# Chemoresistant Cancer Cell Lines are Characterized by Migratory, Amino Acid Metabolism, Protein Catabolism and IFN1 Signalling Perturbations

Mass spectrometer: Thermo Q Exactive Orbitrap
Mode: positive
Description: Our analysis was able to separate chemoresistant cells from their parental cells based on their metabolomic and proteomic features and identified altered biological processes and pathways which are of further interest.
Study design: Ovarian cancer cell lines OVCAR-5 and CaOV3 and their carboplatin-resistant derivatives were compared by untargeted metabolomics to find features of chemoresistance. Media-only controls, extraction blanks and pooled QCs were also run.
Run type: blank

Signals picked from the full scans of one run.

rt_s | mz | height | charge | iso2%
5 | 147.0288 | 4.6e5 | - | -
5 | 145.8679 | 4.0e5 | - | -
7 | 144.9664 | 1.0e6 | - | -
7 | 193.8914 | 3.6e5 | - | -
8 | 333.8112 | 6.4e5 | - | -
8 | 507.7099 | 5.5e5 | - | -
8 | 158.1539 | 3.8e5 | - | -
9 | 233.9240 | 7.6e5 | - | -
11 | 324.8058 | 5.5e5 | - | -
12 | 146.9865 | 1.1e6 | - | -
13 | 326.8232 | 5.0e5 | - | -
15 | 130.0862 | 4.2e5 | - | -
15 | 142.0859 | 3.3e5 | - | -
16 | 130.0497 | 4.4e5 | - | -
16 | 212.0846 | 4.1e5 | - | -
16 | 592.6454 | 3.9e5 | - | -
17 | 147.0024 | 5.1e5 | - | -
17 | 331.8130 | 4.5e5 | - | -
17 | 215.0357 | 3.8e5 | - | -
17 | 194.8940 | 3.5e5 | - | -
17 | 144.9593 | 1.2e6 | - | -
17 | 156.0767 | 5.4e5 | - | -
17 | 106.0864 | 4.5e5 | - | -
17 | 424.7421 | 4.5e5 | - | -
17 | 244.7899 | 4.0e5 | - | -
18 | 233.9391 | 7.8e5 | - | -
18 | 287.8149 | 4.2e5 | - | -
20 | 241.1543 | 4.2e5 | - | -
21 | 88.0756 | 3.6e5 | - | -
22 | 171.1488 | 3.4e5 | - | -
22 | 333.7229 | 3.1e5 | - | -
23 | 702.4954 | 4.6e5 | - | -
23 | 95.0604 | 3.3e5 | - | -
24 | 227.1874 | 5.6e5 | - | -
24 | 351.7517 | 4.6e5 | - | -
24 | 103.9505 | 3.4e5 | - | -
25 | 277.2296 | 5.1e5 | - | -
26 | 340.7388 | 4.5e5 | - | -
26 | 215.0354 | 4.3e5 | - | -
27 | 256.0591 | 5.0e5 | - | -
27 | 335.8095 | 3.6e5 | - | -
28 | 336.1805 | 3.9e5 | - | -
29 | 145.0071 | 6.7e5 | - | -
29 | 235.9321 | 4.3e5 | - | -
29 | 144.9274 | 4.0e5 | - | -
30 | 171.1490 | 5.5e5 | - | -
30 | 146.0813 | 4.4e5 | - | -
30 | 147.0295 | 4.1e5 | - | -
30 | 86.0964 | 3.0e5 | - | -
31 | 212.1056 | 5.0e5 | - | -
32 | 145.0044 | 1.1e6 | - | -
33 | 217.1070 | 3.3e5 | - | -
35 | 227.1875 | 5.1e5 | - | -
36 | 146.9958 | 5.4e5 | - | -
36 | 194.8940 | 3.8e5 | - | -
37 | 168.0687 | 5.7e5 | - | -
37 | 289.0973 | 4.9e5 | - | -
37 | 194.1176 | 4.2e5 | - | -
37 | 329.8446 | 5.0e5 | - | -
37 | 277.2293 | 4.0e5 | - | -
38 | 331.7242 | 5.4e5 | - | -
38 | 256.0588 | 3.3e5 | - | -
40 | 351.7518 | 4.6e5 | - | -
40 | 95.0604 | 2.9e5 | - | -
41 | 171.1488 | 6.3e5 | - | -
42 | 156.0766 | 5.6e5 | - | -
42 | 102.0914 | 3.1e5 | - | -
43 | 146.9613 | 9.3e5 | - | -
43 | 233.8765 | 5.4e5 | - | -
43 | 224.1280 | 5.2e5 | - | -
43 | 106.0864 | 4.2e5 | - | -
43 | 686.5707 | 4.1e5 | - | -
43 | 244.7901 | 3.9e5 | - | -
45 | 103.9606 | 2.9e5 | - | -
46 | 100.1121 | 4.2e5 | - | -
47 | 130.0496 | 2.3e5 | - | -
49 | 147.0293 | 4.2e5 | - | -
50 | 178.0859 | 3.1e5 | - | -
51 | 130.1590 | 5.5e5 | - | -
51 | 120.0654 | 4.4e5 | - | -
51 | 133.1051 | 3.6e5 | - | -
52 | 146.9961 | 1.0e6 | - | -
52 | 501.7153 | 6.7e5 | - | -
52 | 424.7414 | 5.0e5 | - | -
52 | 233.9465 | 4.1e5 | - | -
52 | 194.8941 | 3.2e5 | - | -
53 | 147.0033 | 9.5e5 | - | -
53 | 144.9563 | 7.0e5 | - | -
53 | 340.7388 | 4.8e5 | - | -
53 | 594.6439 | 4.7e5 | - | -
55 | 419.0564 | 4.5e5 | - | -
56 | 235.9220 | 1.1e6 | - | -
56 | 233.9241 | 9.3e5 | - | -
56 | 100.1120 | 3.3e5 | - | -
57 | 279.1588 | 5.4e5 | - | -
57 | 421.0546 | 4.4e5 | - | -
57 | 702.4962 | 4.2e5 | - | -
57 | 250.1183 | 4.2e5 | - | -
57 | 129.9578 | 3.6e5 | - | -
58 | 244.7901 | 3.7e5 | - | -
